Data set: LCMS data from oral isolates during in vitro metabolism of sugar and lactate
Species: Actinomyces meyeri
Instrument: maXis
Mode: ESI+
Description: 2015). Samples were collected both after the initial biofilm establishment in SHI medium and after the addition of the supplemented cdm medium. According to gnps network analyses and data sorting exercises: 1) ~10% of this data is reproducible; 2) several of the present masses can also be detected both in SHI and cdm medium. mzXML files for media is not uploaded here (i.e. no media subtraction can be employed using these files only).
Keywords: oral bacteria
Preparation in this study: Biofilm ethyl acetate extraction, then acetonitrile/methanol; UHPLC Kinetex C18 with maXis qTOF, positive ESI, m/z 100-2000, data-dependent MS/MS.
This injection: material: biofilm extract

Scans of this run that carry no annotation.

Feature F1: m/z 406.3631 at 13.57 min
main peaks [> 10 %]: 406.3584 | other peaks [≤ 10 %]: 167.9908, 189.1602, 195.1228, 195.9799, 202.9957, 264.2657, 293.2324, 362.3337, 398.3381

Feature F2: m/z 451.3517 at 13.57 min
main peaks [> 10 %]: 282.2792, 328.3110, 449.3310, 451.3472 | other peaks [≤ 10 %]: 167.9906, 187.1443, 311.2932, 329.3218, 381.2844, 381.3252

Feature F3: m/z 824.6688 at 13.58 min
main peaks [> 10 %]: 184.0676, 381.3293, 382.3350, 405.3259, 406.3590, 441.2898, 442.2918, 463.3482, 464.3544, 477.3952

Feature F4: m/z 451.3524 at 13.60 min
main peaks [> 10 %]: 282.2749, 449.3318, 451.3474 | other peaks [≤ 10 %]: 96.0799, 131.0863, 219.1703, 313.3563, 328.3188, 411.2429, 449.4471

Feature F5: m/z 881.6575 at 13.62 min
main peaks [> 10 %]: 441.2885, 442.2936, 461.3337, 463.3470, 464.3515, 471.0959 | other peaks [≤ 10 %]: 459.3123, 462.3336, 465.3565, 473.0945

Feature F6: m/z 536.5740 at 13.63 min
main peaks [> 10 %]: 150.1262, 216.1376, 284.2877, 536.5676 | other peaks [≤ 10 %]: 185.1620, 197.1994, 226.1029, 283.2719, 401.9330, 534.4907

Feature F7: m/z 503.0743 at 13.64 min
main peaks [> 10 %]: 461.3322, 462.3320, 463.3466, 464.3500 | other peaks [≤ 10 %]: 150.1228, 465.3585, 500.3918, 500.5037, 501.3309, 501.3771

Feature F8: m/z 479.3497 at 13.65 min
main peaks [> 10 %]: 441.2905, 479.3433 | other peaks [≤ 10 %]: 172.1136, 194.0037, 315.1536, 437.3237, 439.2850, 442.2952, 477.3265, 477.3917

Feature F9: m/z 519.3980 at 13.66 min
main peaks [> 10 %]: 150.1252, 315.2419, 399.3554, 477.3236, 478.3358, 479.3394, 481.3520, 516.4407, 517.3788, 519.3914

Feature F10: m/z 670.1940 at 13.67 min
main peaks [> 10 %]: 128.1412, 150.1238, 172.1124, 464.1044, 466.1049, 467.1053, 468.0978, 469.1053, 471.0962, 670.1875

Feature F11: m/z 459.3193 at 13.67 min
main peaks [> 10 %]: 162.0925, 172.1248, 206.1011, 238.2264, 330.1840, 414.3644, 417.3103, 421.3004, 457.3084, 459.3138

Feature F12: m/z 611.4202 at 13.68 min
main peaks [> 10 %]: 150.1232, 156.1280, 173.0736, 291.2624, 441.2884, 608.4807, 609.3990, 609.4189, 609.4823, 611.4125
